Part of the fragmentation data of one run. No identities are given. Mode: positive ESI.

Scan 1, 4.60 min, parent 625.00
Product m/z: 91.055; 112.112; 123.042; 123.081; 149.024; 181.084; 183.063; 186.092; 193.084; 207.066; 228.066; 249.147; 255.121; 261.132; 296.148; 337.162; 351.178; 387.200; 399.202; 409.151; 421.111; 465.267
Int.: 36; 100; 43; 58; 90; 77; 57; 67; 41; 48; 43; 36; 65; 52; 69; 66; 36; 50; 35; 35; 98; 56

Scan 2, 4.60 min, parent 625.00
Product m/z: 91.054; 112.112; 123.042; 123.081; 149.024; 181.084; 183.063; 186.092; 193.085; 207.066; 214.087; 249.147; 255.121; 261.132; 296.148; 305.101; 313.163; 337.163; 351.177; 387.200; 421.111; 465.267
Int.: 29; 80; 33; 46; 100; 61; 46; 71; 32; 39; 29; 30; 49; 41; 43; 30; 31; 54; 30; 41; 87; 62

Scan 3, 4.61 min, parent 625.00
Product m/z: 112.113; 123.081; 149.024; 181.084; 183.063; 186.092; 193.085; 200.071; 207.066; 255.121; 261.132; 296.148; 305.101; 313.163; 337.163; 351.178; 387.199; 409.149; 421.111; 465.267; 479.246; 621.383
Int.: 54; 34; 100; 44; 34; 48; 23; 25; 27; 35; 39; 29; 43; 23; 33; 22; 29; 28; 69; 47; 22; 24

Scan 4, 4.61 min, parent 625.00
Product m/z: 91.055; 112.112; 123.042; 123.081; 149.024; 181.084; 183.063; 186.092; 200.071; 207.066; 255.121; 261.132; 296.148; 305.101; 313.163; 337.162; 387.200; 409.149; 421.111; 465.267; 479.246; 621.383
Int.: 15; 38; 15; 23; 100; 32; 25; 27; 29; 21; 24; 38; 21; 52; 17; 19; 20; 26; 47; 33; 20; 22

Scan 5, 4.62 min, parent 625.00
Product m/z: 91.054; 112.112; 121.028; 123.042; 123.081; 149.024; 181.084; 183.063; 186.092; 200.071; 207.066; 255.121; 261.131; 296.148; 305.100; 313.162; 387.199; 409.149; 421.111; 465.267; 479.246; 621.383
Int.: 11; 26; 11; 11; 17; 100; 25; 19; 13; 31; 15; 19; 32; 18; 58; 13; 15; 25; 33; 22; 17; 22

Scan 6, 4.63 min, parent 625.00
Product m/z: 91.055; 112.112; 121.028; 123.042; 123.081; 149.024; 181.084; 183.063; 200.071; 207.066; 255.121; 261.131; 296.148; 305.100; 313.163; 335.111; 387.200; 409.149; 421.111; 465.267; 479.246; 621.384
Int.: 9; 20; 10; 9; 13; 100; 18; 14; 32; 13; 13; 22; 13; 57; 11; 8; 10; 16; 21; 13; 14; 16

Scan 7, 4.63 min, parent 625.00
Product m/z: 112.113; 121.029; 123.042; 123.082; 149.024; 150.028; 181.084; 183.064; 200.071; 207.066; 255.121; 261.131; 296.148; 305.100; 306.105; 313.163; 387.200; 409.149; 421.112; 465.268; 479.247; 621.384
Int.: 18; 10; 7; 11; 100; 8; 16; 13; 33; 12; 11; 13; 8; 60; 9; 9; 9; 9; 17; 13; 12; 13

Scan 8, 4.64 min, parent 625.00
Product m/z: 91.055; 112.112; 121.029; 123.042; 123.081; 149.024; 150.027; 181.084; 183.063; 200.071; 207.066; 255.120; 261.132; 293.137; 305.100; 306.104; 313.163; 387.200; 421.111; 465.267; 479.246; 621.384
Int.: 7; 17; 10; 6; 10; 100; 8; 14; 11; 33; 12; 10; 7; 6; 60; 9; 8; 7; 17; 15; 9; 11

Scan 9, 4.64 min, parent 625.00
Product m/z: 91.055; 112.112; 121.029; 123.042; 123.081; 149.024; 150.027; 181.084; 183.064; 200.071; 207.066; 255.121; 293.137; 305.100; 306.104; 313.163; 341.192; 387.201; 421.111; 465.267; 479.245; 621.384
Int.: 6; 16; 11; 6; 9; 100; 9; 12; 10; 29; 12; 8; 7; 57; 9; 7; 6; 6; 19; 16; 7; 10

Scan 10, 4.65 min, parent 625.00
Product m/z: 91.055; 112.113; 115.055; 121.029; 123.042; 123.081; 149.024; 150.028; 181.084; 183.063; 200.072; 207.066; 255.121; 293.137; 305.100; 306.104; 313.162; 341.193; 421.111; 465.267; 479.247; 621.384
Int.: 5; 13; 5; 10; 5; 7; 100; 8; 9; 7; 23; 12; 7; 5; 56; 9; 5; 5; 18; 13; 5; 9

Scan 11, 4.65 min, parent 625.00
Product m/z: 91.054; 112.112; 115.055; 121.029; 123.081; 149.024; 150.027; 181.084; 183.064; 200.071; 207.066; 247.058; 255.121; 293.137; 305.100; 306.104; 341.194; 381.188; 387.199; 421.111; 465.268; 621.384
Int.: 4; 11; 4; 9; 6; 100; 9; 6; 5; 19; 11; 4; 5; 5; 57; 8; 4; 4; 4; 16; 10; 8

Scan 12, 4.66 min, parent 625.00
Product m/z: 91.055; 112.113; 115.055; 121.029; 123.081; 149.024; 149.148; 150.027; 181.084; 183.064; 200.071; 204.981; 207.066; 247.058; 255.121; 265.108; 293.137; 305.100; 306.104; 421.111; 465.268; 621.384
Int.: 3; 9; 3; 9; 5; 100; 4; 8; 4; 3; 18; 3; 10; 3; 5; 3; 4; 54; 8; 13; 7; 6

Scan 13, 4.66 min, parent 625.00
Product m/z: 91.055; 112.112; 115.055; 121.029; 123.081; 149.024; 149.147; 150.027; 181.084; 200.071; 204.981; 207.066; 247.058; 255.121; 265.107; 293.137; 305.100; 306.104; 337.162; 421.110; 465.267; 621.384
Int.: 3; 8; 3; 10; 4; 100; 4; 8; 4; 19; 3; 10; 3; 3; 3; 4; 54; 8; 3; 12; 8; 5

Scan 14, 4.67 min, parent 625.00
Product m/z: 112.113; 121.029; 123.081; 133.088; 149.024; 149.147; 150.027; 181.084; 200.071; 207.066; 247.057; 255.120; 265.108; 293.137; 305.100; 306.104; 337.165; 338.232; 421.111; 465.267; 479.246; 621.384
Int.: 9; 9; 5; 4; 100; 4; 8; 4; 21; 11; 3; 4; 3; 4; 54; 8; 3; 3; 12; 10; 3; 5

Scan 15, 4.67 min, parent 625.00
Product m/z: 112.112; 121.029; 123.081; 133.087; 149.024; 150.027; 181.084; 200.071; 207.066; 247.058; 255.121; 265.108; 293.137; 305.100; 306.104; 337.165; 338.233; 341.192; 421.111; 465.267; 479.246; 621.383
Int.: 10; 9; 5; 5; 100; 8; 5; 20; 13; 5; 5; 4; 5; 55; 8; 4; 5; 4; 13; 14; 5; 5

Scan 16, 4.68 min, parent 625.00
Product m/z: 91.055; 112.112; 121.029; 123.081; 133.087; 149.024; 150.027; 181.084; 200.071; 207.066; 247.058; 255.121; 293.137; 305.100; 306.104; 337.163; 338.233; 341.193; 421.111; 465.267; 479.246; 621.384
Int.: 5; 13; 9; 7; 6; 100; 8; 6; 18; 14; 6; 7; 6; 57; 8; 5; 7; 5; 12; 18; 7; 6

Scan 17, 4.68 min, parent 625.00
Product m/z: 91.055; 112.113; 121.029; 123.081; 149.024; 150.027; 181.085; 192.175; 200.071; 207.066; 247.058; 255.121; 293.137; 305.100; 306.104; 337.164; 338.233; 341.193; 387.199; 421.111; 465.267; 479.247
Int.: 5; 15; 9; 7; 100; 8; 7; 6; 12; 16; 8; 9; 6; 56; 8; 6; 9; 7; 5; 9; 19; 9

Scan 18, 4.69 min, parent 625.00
Product m/z: 112.113; 121.029; 123.081; 149.024; 150.027; 164.108; 181.085; 192.175; 200.071; 207.066; 247.058; 255.121; 305.100; 306.104; 323.148; 338.233; 341.194; 387.199; 421.111; 465.267; 479.246; 562.394
Int.: 15; 9; 8; 100; 8; 5; 8; 7; 6; 15; 10; 9; 61; 8; 5; 13; 7; 5; 6; 19; 10; 10

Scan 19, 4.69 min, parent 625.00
Product m/z: 112.112; 121.029; 121.064; 123.081; 149.024; 150.027; 177.102; 181.084; 183.063; 192.175; 207.066; 247.058; 255.122; 305.100; 306.104; 338.233; 341.194; 351.179; 387.200; 465.267; 479.246; 562.394
Int.: 14; 10; 5; 7; 100; 8; 5; 6; 5; 8; 13; 11; 9; 60; 9; 13; 6; 5; 5; 16; 9; 12

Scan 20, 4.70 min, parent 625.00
Product m/z: 112.112; 121.028; 121.065; 123.081; 149.023; 150.027; 177.102; 181.085; 183.064; 192.175; 200.071; 207.066; 247.058; 255.121; 305.100; 306.104; 338.232; 341.193; 387.200; 465.267; 479.246; 562.394
Int.: 11; 10; 4; 6; 100; 8; 4; 6; 4; 6; 5; 13; 10; 7; 57; 8; 10; 5; 4; 16; 7; 11

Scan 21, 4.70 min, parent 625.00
Product m/z: 112.112; 121.029; 123.081; 149.023; 149.147; 150.027; 177.102; 181.084; 192.175; 195.105; 200.071; 207.066; 247.058; 255.120; 305.100; 306.104; 338.232; 339.177; 341.193; 465.267; 479.245; 562.393
Int.: 9; 9; 5; 100; 4; 8; 3; 4; 4; 3; 8; 11; 11; 6; 56; 8; 6; 4; 5; 13; 5; 7

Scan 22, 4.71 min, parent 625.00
Product m/z: 112.112; 121.029; 123.081; 149.024; 149.147; 150.027; 177.102; 181.084; 195.105; 200.071; 207.066; 247.058; 255.121; 265.108; 305.100; 306.104; 338.233; 339.177; 341.193; 465.267; 479.245; 562.394
Int.: 8; 9; 4; 100; 4; 8; 4; 3; 3; 12; 11; 12; 5; 3; 55; 8; 3; 3; 4; 10; 3; 5

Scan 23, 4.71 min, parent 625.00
Product m/z: 112.112; 121.029; 123.081; 149.024; 149.147; 150.027; 177.102; 181.084; 183.064; 195.107; 200.071; 204.982; 207.066; 247.058; 255.121; 265.108; 305.100; 306.104; 341.194; 465.266; 479.247; 562.394
Int.: 7; 9; 4; 100; 4; 9; 5; 3; 3; 3; 17; 3; 12; 11; 5; 3; 52; 8; 5; 7; 3; 3

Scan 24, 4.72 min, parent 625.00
Product m/z: 112.113; 115.055; 121.029; 123.081; 149.024; 149.147; 150.027; 177.102; 181.084; 183.064; 200.071; 201.074; 204.982; 207.066; 247.058; 255.121; 265.108; 305.100; 306.104; 341.194; 387.201; 465.267
Int.: 7; 3; 9; 4; 100; 4; 8; 5; 3; 3; 22; 3; 3; 12; 11; 5; 3; 54; 8; 5; 2; 4

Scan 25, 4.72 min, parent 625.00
Product m/z: 112.112; 121.029; 123.081; 149.024; 149.147; 150.027; 156.081; 177.102; 181.084; 183.064; 195.107; 200.071; 201.074; 204.981; 207.066; 247.058; 255.121; 265.108; 305.100; 306.104; 341.193; 562.393
Int.: 7; 9; 4; 100; 4; 8; 3; 5; 3; 3; 3; 28; 3; 3; 12; 11; 5; 3; 54; 8; 6; 3

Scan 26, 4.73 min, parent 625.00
Product m/z: 112.113; 115.055; 121.028; 123.081; 149.024; 149.147; 150.027; 156.081; 177.101; 181.085; 195.104; 200.071; 201.074; 204.981; 207.066; 247.058; 255.120; 265.108; 305.100; 306.104; 341.194; 562.394
Int.: 7; 3; 9; 4; 100; 4; 8; 4; 4; 3; 3; 34; 4; 3; 12; 11; 5; 3; 54; 8; 6; 4

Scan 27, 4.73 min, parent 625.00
Product m/z: 112.112; 115.055; 121.029; 121.065; 123.081; 149.024; 149.147; 150.027; 156.081; 177.101; 181.084; 200.071; 201.074; 207.066; 247.058; 255.121; 265.106; 305.100; 306.104; 341.193; 421.111; 562.393
Int.: 8; 3; 9; 3; 4; 100; 4; 9; 5; 3; 4; 44; 6; 12; 12; 5; 3; 56; 8; 5; 3; 6

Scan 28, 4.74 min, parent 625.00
Product m/z: 112.113; 121.029; 123.081; 128.062; 149.024; 150.027; 154.065; 156.081; 172.076; 181.084; 183.064; 200.071; 201.074; 207.066; 247.058; 255.121; 305.100; 306.104; 341.193; 387.199; 421.111; 562.394
Int.: 11; 9; 6; 4; 100; 8; 4; 9; 4; 6; 4; 75; 10; 13; 12; 6; 59; 8; 4; 4; 6; 8

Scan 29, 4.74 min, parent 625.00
Product m/z: 112.112; 121.029; 121.065; 123.081; 128.062; 149.024; 150.027; 154.066; 156.081; 172.076; 181.084; 183.064; 200.071; 201.074; 207.066; 247.058; 255.121; 305.100; 306.104; 365.193; 421.110; 562.393
Int.: 11; 6; 5; 7; 5; 72; 6; 6; 11; 6; 6; 5; 100; 14; 11; 9; 6; 43; 6; 5; 7; 7

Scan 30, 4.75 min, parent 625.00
Product m/z: 112.112; 121.065; 123.081; 128.062; 149.024; 154.065; 156.081; 172.076; 181.084; 183.064; 200.071; 201.074; 207.066; 247.059; 255.121; 295.151; 304.132; 305.100; 365.194; 387.200; 421.111; 562.394
Int.: 10; 4; 5; 5; 40; 5; 10; 5; 6; 4; 100; 14; 7; 6; 5; 4; 4; 23; 4; 4; 7; 5

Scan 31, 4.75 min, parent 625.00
Product m/z: 112.112; 121.065; 123.081; 128.062; 149.024; 154.066; 156.082; 172.076; 181.084; 183.064; 200.071; 201.074; 207.066; 247.058; 255.121; 295.152; 304.131; 305.100; 325.163; 365.193; 387.200; 421.111
Int.: 10; 5; 6; 5; 32; 6; 10; 5; 6; 4; 100; 14; 7; 4; 5; 5; 4; 16; 4; 4; 4; 7

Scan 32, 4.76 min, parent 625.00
Product m/z: 112.112; 121.065; 123.081; 128.062; 149.024; 154.065; 156.081; 181.084; 183.063; 200.071; 201.074; 207.065; 247.058; 255.120; 280.191; 295.151; 305.100; 325.163; 353.192; 365.193; 387.199; 421.111
Int.: 12; 6; 7; 5; 38; 7; 9; 6; 5; 100; 14; 8; 6; 6; 5; 7; 19; 4; 5; 5; 5; 7

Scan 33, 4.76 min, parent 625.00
Product m/z: 112.112; 121.065; 123.081; 149.024; 154.065; 156.081; 181.050; 181.085; 183.063; 200.071; 201.074; 207.066; 247.059; 255.121; 280.191; 295.152; 296.150; 305.100; 353.193; 387.199; 421.111; 509.293
Int.: 17; 11; 11; 53; 8; 9; 7; 8; 7; 100; 12; 11; 9; 8; 8; 9; 6; 27; 8; 7; 8; 7

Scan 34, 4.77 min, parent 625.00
Product m/z: 112.112; 121.065; 123.081; 149.024; 154.065; 156.083; 181.050; 181.084; 200.071; 201.075; 207.066; 247.059; 255.121; 280.191; 295.152; 305.100; 311.183; 353.193; 387.199; 421.111; 509.294; 562.394
Int.: 28; 19; 18; 83; 11; 10; 15; 13; 100; 14; 18; 13; 13; 14; 15; 44; 12; 12; 11; 10; 15; 12

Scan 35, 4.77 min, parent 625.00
Product m/z: 91.055; 112.112; 121.065; 123.081; 149.024; 181.051; 181.084; 183.063; 200.071; 207.067; 247.058; 255.120; 280.191; 295.152; 305.100; 311.183; 353.194; 387.200; 421.111; 469.241; 509.293; 562.393
Int.: 15; 47; 32; 32; 100; 30; 22; 16; 81; 30; 15; 22; 15; 18; 50; 23; 15; 17; 15; 15; 27; 21

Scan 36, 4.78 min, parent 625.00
Product m/z: 91.055; 112.112; 121.065; 123.081; 128.063; 149.024; 181.050; 181.084; 183.063; 200.071; 207.066; 255.121; 295.152; 305.100; 311.183; 337.161; 381.190; 387.199; 421.111; 509.292; 523.272; 562.394
Int.: 21; 68; 46; 49; 20; 100; 42; 30; 22; 56; 38; 30; 20; 44; 40; 23; 22; 24; 21; 36; 22; 35

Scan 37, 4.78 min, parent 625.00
Product m/z: 91.054; 112.112; 121.065; 123.081; 130.123; 149.024; 181.050; 181.084; 183.063; 200.071; 207.066; 255.121; 305.100; 307.151; 311.183; 337.161; 381.188; 387.199; 421.110; 509.292; 523.273; 562.393
Int.: 30; 100; 68; 76; 28; 100; 65; 39; 32; 28; 43; 42; 37; 28; 59; 37; 30; 34; 31; 41; 34; 62

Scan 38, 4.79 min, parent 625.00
Product m/z: 91.054; 112.112; 121.065; 123.081; 130.123; 149.024; 181.050; 181.084; 183.063; 207.066; 255.121; 305.101; 307.153; 311.183; 325.163; 337.163; 387.199; 421.112; 469.242; 509.294; 523.272; 562.394
Int.: 28; 100; 75; 64; 30; 81; 85; 39; 29; 35; 44; 30; 26; 43; 27; 38; 29; 36; 27; 37; 40; 85

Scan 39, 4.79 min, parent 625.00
Product m/z: 91.054; 112.112; 121.065; 123.081; 130.123; 133.087; 149.024; 181.050; 181.084; 183.063; 207.066; 255.120; 305.100; 311.183; 332.150; 337.163; 387.199; 421.111; 509.292; 523.271; 562.394; 563.397
Int.: 25; 88; 79; 50; 30; 23; 73; 100; 28; 24; 26; 33; 32; 28; 27; 36; 27; 28; 33; 32; 91; 28

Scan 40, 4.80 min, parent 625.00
Product m/z: 91.055; 112.112; 121.065; 123.081; 130.123; 133.088; 149.024; 181.050; 181.084; 183.063; 207.066; 255.121; 305.101; 332.150; 337.162; 362.192; 387.200; 421.110; 509.292; 523.271; 562.394; 563.397
Int.: 21; 66; 69; 35; 29; 21; 68; 100; 24; 17; 21; 26; 35; 26; 28; 22; 18; 25; 32; 23; 78; 22

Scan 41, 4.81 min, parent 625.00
Product m/z: 91.054; 112.112; 121.065; 123.081; 130.123; 149.024; 181.050; 181.084; 183.063; 207.066; 255.121; 305.100; 305.157; 332.150; 337.162; 365.193; 421.110; 453.174; 509.293; 523.271; 562.394; 563.396
Int.: 21; 66; 69; 31; 35; 86; 100; 24; 20; 23; 25; 46; 25; 28; 34; 19; 27; 25; 36; 21; 80; 23

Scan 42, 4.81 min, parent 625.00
Product m/z: 91.055; 112.113; 121.065; 123.081; 130.123; 145.076; 149.024; 181.050; 181.084; 183.064; 207.066; 255.121; 305.100; 305.157; 332.150; 337.163; 365.192; 421.111; 453.174; 509.293; 523.271; 562.394
Int.: 21; 58; 56; 31; 29; 21; 100; 73; 25; 19; 25; 28; 50; 34; 20; 34; 20; 26; 36; 38; 21; 66

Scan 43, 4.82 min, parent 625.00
Product m/z: 91.055; 112.112; 121.065; 123.081; 130.123; 145.077; 149.024; 181.050; 181.084; 183.063; 207.066; 247.059; 255.121; 305.100; 305.157; 337.163; 365.192; 387.200; 421.111; 453.175; 509.293; 562.394
Int.: 18; 55; 37; 32; 19; 24; 100; 41; 21; 19; 27; 18; 26; 51; 33; 24; 23; 20; 20; 36; 36; 45

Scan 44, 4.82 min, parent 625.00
Product m/z: 91.055; 112.113; 118.066; 121.065; 123.081; 145.076; 149.024; 181.084; 183.063; 207.066; 247.058; 255.121; 305.101; 305.157; 325.163; 337.163; 365.192; 387.200; 399.202; 453.176; 509.294; 562.395
Int.: 16; 44; 19; 20; 26; 23; 100; 17; 15; 22; 18; 21; 54; 22; 15; 18; 17; 17; 15; 26; 38; 30

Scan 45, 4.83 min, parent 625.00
Product m/z: 91.055; 112.113; 118.066; 123.081; 127.057; 145.077; 149.024; 181.084; 183.063; 207.066; 227.153; 247.058; 255.121; 305.100; 305.157; 365.193; 387.200; 399.204; 450.294; 453.175; 509.293; 562.394
Int.: 13; 34; 20; 21; 16; 24; 100; 14; 13; 21; 13; 17; 18; 53; 13; 15; 13; 15; 15; 12; 39; 20

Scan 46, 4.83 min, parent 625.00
Product m/z: 91.055; 112.112; 118.066; 123.081; 127.056; 145.076; 149.024; 181.084; 207.066; 227.154; 247.059; 255.121; 305.100; 325.164; 365.193; 384.233; 387.199; 399.203; 450.294; 509.293; 523.271; 562.394
Int.: 11; 25; 22; 16; 14; 26; 100; 11; 21; 14; 17; 15; 54; 10; 13; 11; 12; 11; 16; 41; 10; 18

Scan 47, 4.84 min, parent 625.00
Product m/z: 91.054; 112.112; 118.066; 123.081; 127.056; 145.077; 149.024; 181.085; 207.066; 227.154; 247.058; 255.121; 305.100; 325.164; 365.193; 384.234; 387.199; 450.293; 509.293; 510.296; 523.272; 562.393
Int.: 11; 22; 25; 14; 11; 31; 100; 11; 21; 16; 17; 14; 55; 11; 14; 12; 11; 15; 47; 11; 13; 22

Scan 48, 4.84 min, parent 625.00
Product m/z: 91.055; 112.113; 118.066; 123.081; 145.076; 149.024; 181.084; 183.064; 207.066; 214.087; 227.155; 247.058; 255.121; 305.100; 325.163; 365.193; 384.235; 387.200; 450.293; 509.293; 523.272; 562.394
Int.: 13; 27; 28; 18; 37; 100; 12; 12; 23; 12; 19; 17; 15; 56; 13; 20; 13; 14; 14; 52; 17; 33

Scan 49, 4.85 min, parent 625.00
Product m/z: 91.054; 112.112; 118.066; 123.081; 145.076; 149.024; 181.084; 183.063; 207.065; 214.087; 227.154; 247.059; 255.121; 305.100; 325.162; 365.192; 384.234; 387.199; 399.199; 509.293; 523.271; 562.394
Int.: 17; 37; 30; 23; 36; 100; 21; 16; 28; 22; 19; 17; 19; 56; 22; 32; 16; 18; 17; 58; 25; 49

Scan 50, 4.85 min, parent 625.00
Product m/z: 91.054; 112.112; 118.066; 123.081; 145.076; 149.024; 181.084; 183.064; 207.066; 214.087; 255.120; 305.100; 307.153; 311.183; 325.163; 365.193; 384.235; 387.201; 399.200; 509.293; 523.271; 562.394
Int.: 26; 57; 31; 39; 35; 100; 30; 25; 40; 38; 28; 49; 24; 26; 39; 52; 24; 30; 28; 74; 39; 81

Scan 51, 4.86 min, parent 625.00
Product m/z: 91.055; 112.112; 123.081; 149.023; 181.083; 183.064; 207.066; 214.087; 255.122; 305.101; 307.152; 311.183; 325.162; 351.178; 365.192; 387.199; 399.200; 421.111; 469.240; 509.292; 523.272; 562.394
Int.: 33; 75; 52; 77; 37; 31; 41; 46; 35; 32; 31; 40; 48; 28; 66; 39; 35; 29; 33; 88; 44; 100

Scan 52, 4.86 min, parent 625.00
Product m/z: 91.055; 112.112; 123.043; 123.081; 149.023; 181.084; 183.064; 207.065; 214.087; 251.127; 255.122; 307.152; 311.183; 325.163; 351.177; 365.193; 387.199; 399.202; 469.241; 509.293; 523.272; 562.394
Int.: 28; 69; 26; 47; 51; 36; 26; 33; 29; 26; 33; 31; 47; 49; 27; 59; 35; 36; 30; 100; 41; 83

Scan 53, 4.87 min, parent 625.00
Product m/z: 91.055; 112.113; 123.081; 149.024; 181.085; 183.064; 207.066; 251.126; 255.121; 267.157; 307.151; 311.183; 325.163; 351.178; 365.193; 387.199; 399.203; 469.240; 509.293; 510.298; 523.273; 562.393
Int.: 24; 68; 42; 40; 32; 23; 33; 25; 27; 26; 26; 45; 39; 27; 58; 32; 35; 26; 100; 24; 38; 55

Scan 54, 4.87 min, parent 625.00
Product m/z: 77.039; 79.055; 84.960; 91.055; 105.034; 112.113; 123.081; 149.024; 181.085; 183.064; 207.066; 254.213; 255.121; 311.184; 325.163; 351.179; 365.194; 387.200; 399.201; 509.294; 523.276; 562.395
Int.: 69; 26; 46; 43; 29; 100; 45; 37; 34; 24; 36; 25; 29; 38; 37; 24; 66; 32; 29; 92; 30; 27

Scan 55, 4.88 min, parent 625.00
Product m/z: 77.039; 91.054; 105.034; 112.112; 123.081; 149.024; 181.084; 207.066; 251.126; 254.211; 255.120; 307.152; 311.182; 325.163; 351.177; 365.193; 381.188; 387.199; 399.202; 450.293; 509.293; 523.271
Int.: 27; 26; 23; 72; 42; 44; 33; 43; 25; 31; 28; 29; 33; 44; 27; 74; 25; 36; 30; 26; 100; 36

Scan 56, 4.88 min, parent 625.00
Product m/z: 77.039; 91.054; 105.034; 112.112; 123.080; 149.024; 181.084; 207.066; 251.126; 254.212; 255.120; 307.152; 311.182; 325.163; 351.177; 365.193; 381.188; 387.199; 421.111; 450.294; 509.293; 523.273
Int.: 37; 29; 34; 92; 51; 65; 44; 68; 27; 37; 35; 33; 32; 54; 32; 89; 33; 44; 31; 40; 100; 45

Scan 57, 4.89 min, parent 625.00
Product m/z: 77.039; 91.054; 105.034; 112.112; 123.080; 149.024; 181.084; 183.063; 207.066; 255.121; 297.218; 307.152; 311.182; 325.163; 351.179; 365.193; 381.187; 387.199; 421.111; 450.294; 509.293; 523.273
Int.: 44; 34; 44; 99; 57; 92; 50; 35; 100; 43; 34; 39; 34; 70; 35; 89; 36; 53; 42; 59; 77; 52

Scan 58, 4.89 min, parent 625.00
Product m/z: 77.039; 105.034; 112.112; 123.081; 149.023; 181.084; 207.066; 251.127; 253.141; 255.121; 297.217; 307.153; 311.184; 325.163; 351.178; 365.193; 381.189; 387.199; 421.111; 450.293; 509.291; 523.273
Int.: 33; 32; 77; 46; 85; 34; 100; 27; 27; 37; 35; 28; 27; 56; 26; 54; 30; 43; 39; 62; 32; 34

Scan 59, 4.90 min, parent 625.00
Product m/z: 77.039; 105.034; 112.112; 123.081; 149.024; 181.084; 207.066; 215.139; 251.125; 253.142; 255.121; 297.217; 307.153; 309.168; 311.183; 325.162; 365.193; 381.189; 387.200; 421.110; 450.294; 523.272
Int.: 25; 22; 66; 38; 85; 32; 100; 24; 23; 31; 32; 39; 23; 22; 27; 47; 34; 30; 39; 46; 78; 24

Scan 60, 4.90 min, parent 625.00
Product m/z: 91.054; 112.112; 123.081; 149.023; 181.084; 183.064; 207.066; 251.126; 253.141; 255.121; 297.217; 307.152; 311.183; 325.162; 365.193; 381.189; 384.204; 387.200; 421.110; 439.229; 450.294; 463.325
Int.: 22; 62; 33; 82; 30; 21; 100; 22; 33; 29; 35; 22; 30; 37; 24; 24; 22; 35; 47; 21; 86; 21

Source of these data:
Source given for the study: cover crops
Sample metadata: method: UPLC T3 column, positive mode, Q-TOF DIA; setting: hydroponic; material: root exudate
Project: CoverCrop RootExudates LCMS/MS DIA
